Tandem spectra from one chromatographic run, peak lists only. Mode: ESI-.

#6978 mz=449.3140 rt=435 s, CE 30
391.2186 999
353.3442 432
271.0328 388
331.2705 374
263.8057 315

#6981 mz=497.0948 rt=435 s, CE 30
100.9340 999
461.0991 270
116.9294 219
255.2341 119
274.8846 95
438.2682 94
421.2430 64
59.9814 54

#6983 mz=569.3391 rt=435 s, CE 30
392.2379 999
393.2353 785
391.2356 657
394.2356 66
525.3336 60
507.3211 36
524.3368 31
506.3271 29
391.3024 21

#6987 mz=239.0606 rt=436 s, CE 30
223.0292 999
224.0298 687
225.0265 134
91.0224 85

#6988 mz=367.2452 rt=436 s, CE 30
304.6362 999
82.7960 949
52.9940 941
274.8326 941
191.7166 908
82.5978 841

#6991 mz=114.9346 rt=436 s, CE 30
114.9346 999
97.9317 20

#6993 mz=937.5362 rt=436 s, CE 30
541.2108 999
526.1882 800
116.9292 428
540.2037 426
937.5262 313
612.2250 273
891.5284 222
613.2349 215
542.2126 166
527.1895 154

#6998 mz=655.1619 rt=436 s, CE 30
390.9664 999
388.9689 637
389.9684 539
91.0225 374
355.3225 370
398.3655 319
505.0558 296
165.0415 193
410.3663 177
523.2441 162

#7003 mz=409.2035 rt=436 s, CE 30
409.2006 999
391.2360 927
273.0765 171
392.2370 102
312.1384 81
284.1413 36
272.0954 31

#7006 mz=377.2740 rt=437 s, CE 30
94.9094 999
77.3058 916
359.7517 911
126.4416 883
101.2403 852
76.1746 795

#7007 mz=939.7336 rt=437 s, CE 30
116.9293 999
543.2130 817
542.2104 718
528.1891 694
527.1894 363
893.5348 302
614.2289 297
541.2086 259
615.2375 181
544.2144 152

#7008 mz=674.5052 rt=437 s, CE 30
283.2652 999
674.5062 744
152.9964 550
255.2341 539
78.9593 240
256.2371 151
282.2535 95
281.2495 93
284.2674 85
419.2546 81

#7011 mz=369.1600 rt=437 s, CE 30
168.9902 999
323.3329 647
83.0507 263
351.2917 131
118.9934 103
218.9880 100
323.1564 97
252.2342 73
65.0976 61
108.9677 57

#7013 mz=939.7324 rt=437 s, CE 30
116.9291 999
543.2098 311
544.2104 252
528.1904 200
542.2079 183
529.1875 129
438.4817 77
755.0823 76
253.2201 76
615.2232 67

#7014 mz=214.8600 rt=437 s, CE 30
197.8572 999
214.8602 813
114.9349 217
116.9292 188
134.0075 69
115.8395 34
109.1043 30

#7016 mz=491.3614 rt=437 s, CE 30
433.2648 999
434.2672 103

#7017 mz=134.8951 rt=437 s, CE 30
134.8953 999
134.8681 43
134.9220 7
134.9398 7
134.0477 6

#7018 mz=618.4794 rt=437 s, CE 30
618.4794 999
511.1674 7

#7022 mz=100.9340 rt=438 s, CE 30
100.9341 999
73.0299 19
70.0196 7

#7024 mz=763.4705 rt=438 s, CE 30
116.9290 999
627.5239 313
255.2337 122
269.2494 103
281.2500 82
585.2992 78
270.2519 75
282.2530 52
283.2651 49
628.5301 49

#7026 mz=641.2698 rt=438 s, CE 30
116.9290 999
463.2755 286
505.3232 233
506.3222 45
508.3249 40
117.9291 39
471.2128 34
464.2814 30
99.9262 26
507.3216 21

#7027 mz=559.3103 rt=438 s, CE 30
227.2024 999
391.2373 53
559.3076 36
228.2063 29

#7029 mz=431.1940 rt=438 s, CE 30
431.1944 999
178.9119 252
413.1838 170
162.9164 149
177.9039 67
205.9346 32
160.9010 28
62.9140 23
62.9418 22
87.0281 20

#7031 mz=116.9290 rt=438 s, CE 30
116.9291 999
99.9261 21

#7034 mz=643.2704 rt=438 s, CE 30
511.1696 999
116.9290 556
117.9292 132
506.3241 128
464.2756 123
512.1732 115
465.2737 109
507.3226 58
463.2772 58
625.2550 56

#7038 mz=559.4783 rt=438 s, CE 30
227.2025 999
228.2062 57
391.2354 36

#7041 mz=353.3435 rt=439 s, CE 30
353.3439 999
353.2006 22

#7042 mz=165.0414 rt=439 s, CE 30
149.0102 999
165.0415 449
74.9911 33

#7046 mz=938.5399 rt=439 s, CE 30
541.2098 999
542.2131 798
526.1879 685
116.9291 675
527.1905 616
938.5397 405
540.2032 365
613.2292 362
892.5297 251
612.2265 201

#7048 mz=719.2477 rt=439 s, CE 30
116.9290 999
253.2183 753
255.2338 425
241.2182 183
267.2344 122
254.2222 116
152.9966 99
604.3548 65
281.2503 64
628.5275 60

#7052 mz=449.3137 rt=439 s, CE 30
271.0319 999
353.3448 964
158.9191 525
108.0286 505
202.0047 474
65.8994 471

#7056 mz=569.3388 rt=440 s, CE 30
391.2353 999
392.2377 131
523.3335 47
505.3232 31

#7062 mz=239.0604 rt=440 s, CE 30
223.0292 999
224.0296 64
91.0224 54

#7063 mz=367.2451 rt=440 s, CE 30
58.3066 999
218.6798 968
63.9816 965
82.3949 956
334.6682 949
53.3111 905
154.7628 860
73.8638 839
52.5352 813
60.2483 797

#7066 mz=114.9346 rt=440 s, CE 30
114.9346 999
97.9317 19

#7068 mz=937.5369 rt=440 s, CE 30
541.2108 999
526.1879 828
116.9291 420
540.2045 399
937.5289 334
612.2239 311
891.5284 248
613.2327 242
542.2142 164
279.2337 143

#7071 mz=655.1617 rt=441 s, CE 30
390.9666 999
388.9684 566
389.9689 529
505.0543 389
355.3224 315
398.3659 195
91.0224 192
410.3652 173
116.9291 164
504.0573 160

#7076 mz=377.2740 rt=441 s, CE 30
99.2785 999
74.5316 927
56.2129 847

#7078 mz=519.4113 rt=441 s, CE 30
519.4108 999
341.0748 32
96.9605 21
383.1235 10

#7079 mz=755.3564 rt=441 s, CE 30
116.9289 999
339.3276 845
152.9964 568
279.2336 549
340.3303 528
423.4241 251
277.2181 183
585.3074 182
584.3037 146
278.2220 116

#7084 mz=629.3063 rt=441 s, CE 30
583.3003 999
461.0997 401
584.3018 195
462.1014 96
575.1884 39
425.1985 36
582.5483 33
583.5453 23
409.2030 22

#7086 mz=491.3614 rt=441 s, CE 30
433.2650 999
434.2660 132

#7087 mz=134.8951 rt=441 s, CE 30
134.8953 999
134.8684 33
134.9217 6
134.9400 6

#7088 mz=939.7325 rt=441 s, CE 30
116.9290 999
543.2119 959
542.2085 828
528.1884 610
541.2075 394
527.1887 350
614.2297 335
615.2361 243
893.5403 241
279.2348 143

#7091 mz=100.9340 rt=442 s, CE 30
100.9341 999
73.0298 18
59.0140 6

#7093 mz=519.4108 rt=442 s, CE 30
519.4106 999
388.9694 158
96.9605 48
342.0742 20
403.9320 8

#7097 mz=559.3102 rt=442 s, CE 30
227.2028 999
391.2357 247
96.9609 52
490.8708 44
68.9090 43
553.6832 42
408.9385 41

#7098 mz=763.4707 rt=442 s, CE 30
116.9290 999
627.5241 245
269.2497 120
255.2340 86
585.3016 75
270.2527 62
281.2493 56
117.9294 44
630.5241 37
584.3035 37

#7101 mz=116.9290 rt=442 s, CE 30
116.9291 999
99.9262 19

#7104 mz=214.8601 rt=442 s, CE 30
197.8574 999
214.8604 879
116.9291 199
114.9346 165
134.0077 108
81.0183 26

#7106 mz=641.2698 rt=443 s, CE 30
116.9290 999
463.2755 261
505.3231 220
117.9293 48
506.3221 41
464.2780 31
508.3242 30
99.9262 26
471.2129 26

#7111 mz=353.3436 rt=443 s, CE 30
353.3439 999
353.1976 15

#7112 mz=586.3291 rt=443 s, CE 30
61.9886 999
541.2547 129
253.2186 127
255.2342 113
159.0854 103
453.1990 50
454.0541 33
120.0754 30
505.6083 29

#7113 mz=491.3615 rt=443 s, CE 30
435.2650 999
434.2671 500
436.2672 98
433.2666 54
152.9978 31
298.7330 31

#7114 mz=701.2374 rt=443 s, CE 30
116.9290 999
283.2653 685
152.9964 420
281.2497 359
255.2337 265
655.3392 213
654.6074 202
78.9594 189
284.2692 130
655.6119 108

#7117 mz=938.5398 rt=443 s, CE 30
541.2098 999
542.2126 891
526.1873 723
527.1907 622
116.9291 572
938.5423 371
613.2285 343
540.2027 334
892.5297 265
612.2282 264

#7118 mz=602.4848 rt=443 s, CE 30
602.4844 999
66.9442 43
512.1688 9
67.0556 6
116.9292 6

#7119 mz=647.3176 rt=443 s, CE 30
255.2340 999
152.9964 297
628.5256 285
469.2134 185
78.9593 133
629.5284 128
583.3000 117
391.2281 67
96.9607 61
409.2361 54

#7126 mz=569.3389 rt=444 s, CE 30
391.2354 999
392.2379 131
523.3335 50
505.3221 32

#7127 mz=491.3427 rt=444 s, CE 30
433.2651 999
434.2666 140

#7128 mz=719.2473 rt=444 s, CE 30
116.9290 999
253.2182 641
255.2339 365
241.2188 113
267.2342 96
254.2226 82
152.9965 76
117.9293 60
281.2501 57
628.5241 45

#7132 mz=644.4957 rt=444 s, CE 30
644.4952 999
627.5216 75
512.1722 74
511.1696 28
116.9292 22
513.1703 22
627.3976 8
117.9298 7
378.2702 7
626.2551 7

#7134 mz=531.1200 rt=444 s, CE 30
244.8318 999
259.8183 443
260.8261 376
512.1723 146
396.1963 142
277.8305 120
531.1215 117
245.8321 103
513.1749 100
116.9294 86

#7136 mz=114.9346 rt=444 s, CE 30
114.9346 999
97.9317 20

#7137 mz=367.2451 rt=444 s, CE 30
151.0254 999

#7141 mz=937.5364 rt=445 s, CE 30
541.2110 999
526.1879 750
116.9291 409
540.2033 392
937.5300 332
612.2248 277
613.2313 223
891.5264 200
542.2136 175
527.1907 127

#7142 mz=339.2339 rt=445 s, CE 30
339.2360 999
163.1135 599
164.1177 18

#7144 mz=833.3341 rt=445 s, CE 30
281.2497 999
116.9291 563
283.2654 329
282.2530 169
772.6475 76
284.2691 60
117.9293 54
168.0437 51
255.2350 46
508.3427 40

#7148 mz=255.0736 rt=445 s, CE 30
171.9135 999
68.0056 815

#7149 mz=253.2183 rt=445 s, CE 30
253.2182 999

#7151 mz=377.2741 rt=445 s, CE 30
234.3777 999
299.7902 995
250.3510 937
70.8443 919
86.6722 911
111.5415 908
71.6324 894
72.3135 868

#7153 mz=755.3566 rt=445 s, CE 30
116.9290 999
339.3282 626
279.2344 412
340.3309 399
152.9963 392
585.3046 186
277.2183 155
584.3035 142
423.4235 141
586.3032 98

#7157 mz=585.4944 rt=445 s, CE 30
253.2181 999
254.2214 64
61.9886 57

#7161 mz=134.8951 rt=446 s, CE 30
134.8952 999
134.8667 36
134.9219 6
134.9398 6

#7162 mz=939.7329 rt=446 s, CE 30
116.9291 999
543.2101 767
528.1903 671
542.2088 640
541.2004 324
527.1867 292
893.5374 284
614.2297 219
615.2338 209
117.9292 159

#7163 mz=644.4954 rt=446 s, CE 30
627.5235 999
644.4944 579
513.1699 208
628.5273 173
391.2332 63
116.9286 57
512.1707 47
514.1661 46
425.1979 40
152.9963 39

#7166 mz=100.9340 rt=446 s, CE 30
100.9341 999
73.0298 15

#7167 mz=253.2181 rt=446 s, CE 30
253.2182 999
253.2869 7

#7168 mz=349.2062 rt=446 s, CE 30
253.2184 999
254.2222 72
331.4703 49
71.7397 45
150.0984 43
79.8477 41
155.7501 39
193.6944 37

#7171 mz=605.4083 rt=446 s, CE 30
531.3712 999
175.0407 703
513.3607 424
532.3741 126
590.3847 115
514.3637 60
193.0516 54
355.3231 46
445.3707 38
499.3446 29

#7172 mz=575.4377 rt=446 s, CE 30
241.2183 999
333.2119 264
242.2218 65
443.0878 36

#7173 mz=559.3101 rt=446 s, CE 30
391.2372 999
227.2029 275
80.0839 151
116.9293 147
315.9007 143
299.3601 135
307.2273 134
390.2101 129

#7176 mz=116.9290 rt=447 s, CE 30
116.9291 999
99.9262 21

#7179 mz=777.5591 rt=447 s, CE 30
391.2354 999
392.2375 108
253.2180 107
523.3333 68
513.1703 67
627.2577 40
505.3214 27
512.1744 27
511.1729 26

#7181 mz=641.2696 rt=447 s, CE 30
116.9290 999
463.2751 128
505.3232 100
117.9287 37
99.9264 28
471.2123 27
508.3259 26
470.2170 21

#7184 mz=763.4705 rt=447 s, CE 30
116.9290 999
627.5234 160
269.2492 105
255.2355 73
630.5314 68
270.2541 58
628.5274 54
629.5247 52
281.2498 44
117.9292 40

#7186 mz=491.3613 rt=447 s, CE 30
433.2650 999
434.2670 120

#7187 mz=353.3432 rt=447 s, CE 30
353.3440 999
116.9292 136
100.9340 44
309.1559 39
84.9391 33
99.9261 16
335.1335 14
291.1436 13
117.9292 10
310.1566 7

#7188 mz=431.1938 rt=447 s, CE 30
431.1944 999
178.9116 213
413.1834 157
162.9168 139
177.9037 64
179.9176 29
100.9337 27
414.1942 26
395.1735 21
330.6560 18

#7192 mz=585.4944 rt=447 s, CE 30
253.2182 999
254.2216 448
333.2122 100
255.2257 97
541.2534 25

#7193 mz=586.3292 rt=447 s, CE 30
253.2181 999
254.2217 162
61.9886 42

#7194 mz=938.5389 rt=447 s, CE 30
541.2095 999
116.9291 800
542.2137 739
526.1878 714
527.1913 591
938.5412 357
613.2272 348
540.2027 333
892.5363 260
612.2228 198

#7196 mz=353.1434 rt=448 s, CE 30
116.9290 999
353.1444 973
309.1564 278
100.9339 250
84.9390 198
99.9261 158
291.1436 124
335.1334 76

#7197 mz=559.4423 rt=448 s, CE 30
559.4422 999
391.2369 49
79.9576 7
204.8963 5
392.2346 5

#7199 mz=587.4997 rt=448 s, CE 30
253.2182 999
254.2216 507
333.2119 79
255.2252 73
541.2544 21

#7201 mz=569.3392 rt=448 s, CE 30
391.2354 999
392.2379 131
523.3333 46
505.3226 32

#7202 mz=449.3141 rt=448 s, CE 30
353.3443 999
414.1936 615
391.2189 586
84.0463 391
271.0330 369

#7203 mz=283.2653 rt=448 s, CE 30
283.2653 999
150.2292 10

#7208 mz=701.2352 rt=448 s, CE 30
253.2182 999
116.9290 783
254.2216 451
283.2655 392
152.9965 266
281.2500 228
255.2331 142
78.9595 135
655.3353 76
654.6077 75

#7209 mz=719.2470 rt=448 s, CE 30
116.9290 999
253.2182 461
255.2341 250
241.2186 98
604.3550 68
267.2340 67
152.9964 66
628.5291 47
254.2219 46
281.2494 45

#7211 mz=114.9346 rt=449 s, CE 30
114.9346 999
97.9317 20

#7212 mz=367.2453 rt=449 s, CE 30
74.5195 999
74.5428 948
149.0728 942
221.7096 917
113.1164 899
83.3306 894

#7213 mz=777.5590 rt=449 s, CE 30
391.2354 999
392.2378 667
253.2177 137
116.9289 115
393.2366 86
255.2337 82
524.3342 66
514.1703 61
513.1674 52
523.3311 50

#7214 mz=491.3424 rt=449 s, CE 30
433.2649 999
434.2672 122

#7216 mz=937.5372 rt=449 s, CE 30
541.2109 999
526.1880 720
116.9291 525
540.2037 396
937.5312 325
612.2252 282
613.2318 220
891.5264 210
542.2148 168
527.1898 130

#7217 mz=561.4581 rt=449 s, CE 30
561.4567 999
383.1210 60
96.9603 16
391.2355 10
384.1237 8
409.2010 7

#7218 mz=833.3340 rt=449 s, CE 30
281.2498 999
116.9291 984
283.2653 333
282.2532 191
255.2331 75
117.9289 73
772.6443 65
168.0437 55
284.2695 50
253.2179 46

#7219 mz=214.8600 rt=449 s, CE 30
197.8573 999
214.8603 879
116.9292 200
114.9344 183
134.0073 65
198.8598 28

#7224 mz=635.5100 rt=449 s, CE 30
303.2340 999
503.0564 571
504.0560 195
304.2373 96
259.2454 95
116.9299 71
301.2190 46

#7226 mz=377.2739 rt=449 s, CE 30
75.1814 999
56.3537 990
65.6820 957
247.3635 953
168.3873 944
68.2628 938

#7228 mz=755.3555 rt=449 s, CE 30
116.9290 999
339.3282 553
279.2337 382
152.9963 371
340.3316 371
585.2993 192
584.3008 187
423.4241 122
277.2184 95
586.3027 90

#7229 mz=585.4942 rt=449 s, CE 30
253.2182 999
254.2216 503
255.2307 179
541.2540 68
333.2097 62

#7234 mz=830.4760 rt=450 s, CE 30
253.2182 999
116.9290 546
254.2218 161
279.2341 85
281.2498 60
283.2651 46
117.9291 35
114.9347 28
771.6414 26
99.9262 24

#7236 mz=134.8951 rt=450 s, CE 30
134.8953 999
134.8683 38
134.9395 6
134.9217 6

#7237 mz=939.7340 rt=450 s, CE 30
116.9291 999
543.2126 872
542.2089 810
528.1899 760
527.1930 372
614.2277 363
541.2042 325
893.5350 224
117.9298 212
615.2351 184

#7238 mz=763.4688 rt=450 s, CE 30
116.9290 999
627.5239 170
255.2335 63
269.2483 60
630.5285 55
270.2534 51
117.9293 44
585.3018 40
281.2494 37
99.9266 31

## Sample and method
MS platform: Thermo Orbitrap Exploris 120
Sample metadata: method: negative ion mode; group: psychrophile; treatment: psychrophilic isolate inoculated, 6.5 C for 10 days; strain: isolate A40; material: sterilized milk culture; chromatography: Reversed phase; ACQUITY UPLC HSS T3 (150 x 2.1mm,1.8um)
Dataset: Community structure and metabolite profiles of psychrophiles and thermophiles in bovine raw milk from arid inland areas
